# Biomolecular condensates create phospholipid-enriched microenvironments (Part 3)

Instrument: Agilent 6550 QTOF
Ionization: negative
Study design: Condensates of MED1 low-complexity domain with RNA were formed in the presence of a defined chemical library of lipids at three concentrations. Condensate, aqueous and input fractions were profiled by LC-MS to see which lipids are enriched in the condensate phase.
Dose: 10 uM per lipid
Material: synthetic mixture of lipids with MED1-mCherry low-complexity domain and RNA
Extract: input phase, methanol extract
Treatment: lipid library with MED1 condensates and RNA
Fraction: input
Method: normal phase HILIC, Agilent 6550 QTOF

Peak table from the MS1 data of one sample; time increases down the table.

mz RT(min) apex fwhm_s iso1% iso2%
121.030 8.66 1.3e4 31 - -
980.019 8.66 9.3e3 18 - -
199.098 8.66 7.2e3 16 - -
350.911 8.66 6.8e3 7 - -
100.005 8.68 1.3e4 66 - -
377.003 8.68 8.7e3 7 - -
345.146 8.68 8.4e3 13 - -
305.005 8.68 8.2e3 4 - -
115.040 8.68 7.6e3 17 - -
305.100 8.68 7.5e3 9 - -
270.992 8.70 1.3e4 46 - -
276.045 8.71 3.0e4 17 - -
358.020 8.71 1.0e4 26 - -
204.063 8.71 9.2e3 7 - -
382.018 8.71 8.8e3 7 - -
243.087 8.73 3.5e4 11 - -
284.048 8.73 2.4e4 13 - -
236.141 8.73 1.9e4 69 - -
147.030 8.73 1.6e4 14 - -
234.158 8.74 3.7e4 177 - -
174.088 8.74 2.9e4 22 - -
816.363 8.74 1.4e4 7 - -
275.088 8.74 1.0e4 19 - -
220.989 8.76 2.1e4 74 - -
244.058 8.78 1.1e4 15 - -
883.503 8.79 1.6e4 9 - -
794.396 8.79 1.3e4 9 - -
766.475 8.79 1.1e4 7 - -
418.027 8.79 9.9e3 19 - -
934.501 8.79 9.2e3 13 - -
243.062 8.81 2.1e4 8 - -
912.519 8.81 1.2e4 14 - -
460.019 8.81 1.1e4 16 - -
301.024 8.81 1.0e4 15 - -
854.362 8.83 3.2e4 13 50 -
185.155 8.83 2.1e4 79 - -
914.375 8.83 1.7e4 12 - -
265.146 8.83 1.7e4 69 - -
201.077 8.83 1.4e4 11 - -
199.135 8.83 1.3e4 64 - -
142.996 8.83 1.1e4 27 - -
753.467 8.84 2.8e4 10 39 -
281.103 8.84 1.3e4 66 - -
483.716 8.84 1.3e4 7 - -
932.338 8.86 2.3e4 13 62 -
342.021 8.86 1.9e4 51 - -
115.040 8.86 9.2e3 14 - -
113.926 8.86 8.0e3 24 - -
204.017 8.88 1.6e4 12 - -
191.999 8.88 1.2e4 13 - -
137.999 8.88 8.1e3 15 - -
209.012 8.88 8.0e3 15 - -
421.012 8.88 7.9e3 21 - -
161.044 8.89 2.4e4 11 - -
187.096 8.89 1.3e4 24 - -
261.034 8.89 1.3e4 10 - -
180.991 8.89 1.1e4 27 - -
383.975 8.89 1.0e4 8 - -
135.971 8.89 9.1e3 25 - -
169.956 8.89 8.4e3 9 - -
196.982 8.89 8.2e3 4 - -
169.060 8.89 7.7e3 4 - -
297.162 8.89 7.0e3 4 - -
226.007 8.89 6.9e3 19 - -
164.035 8.89 6.4e3 13 - -
265.012 8.89 6.4e3 8 - -
305.998 8.91 2.2e4 16 - -
486.713 8.91 1.8e4 7 44 -
182.989 8.91 1.8e4 23 - -
226.995 8.91 1.5e4 23 - -
156.029 8.91 1.3e4 12 - -
115.077 8.91 1.3e4 66 - -
435.082 8.91 1.3e4 52 - -
196.033 8.91 1.1e4 9 - -
1035.995 8.91 1.1e4 26 - -
974.432 8.91 1.0e4 4 - -
257.077 8.91 1.0e4 7 - -
231.003 8.91 9.8e3 24 - -
321.002 8.91 9.8e3 14 - -
225.146 8.91 8.5e3 24 - -
199.017 8.91 7.7e3 7 - -
320.025 8.91 7.1e3 6 - -
505.016 8.91 6.7e3 15 - -
131.071 8.91 6.6e3 8 - -
130.052 8.91 6.4e3 8 - -
217.081 8.91 6.3e3 8 - -
173.047 8.93 2.5e4 7 - -
234.998 8.93 1.7e4 54 - -
301.029 8.93 1.5e4 12 - -
487.713 8.93 1.2e4 6 - -
278.184 8.93 1.1e4 27 - -
240.132 8.93 1.1e4 25 - -
337.205 8.93 1.1e4 26 - -
307.003 8.93 1.0e4 6 - -
127.002 8.93 9.9e3 23 - -
212.984 8.93 9.7e3 22 - -
281.069 8.93 9.5e3 22 - -
488.713 8.93 9.4e3 4 - -
138.021 8.93 8.9e3 24 - -
435.012 8.93 7.9e3 12 - -
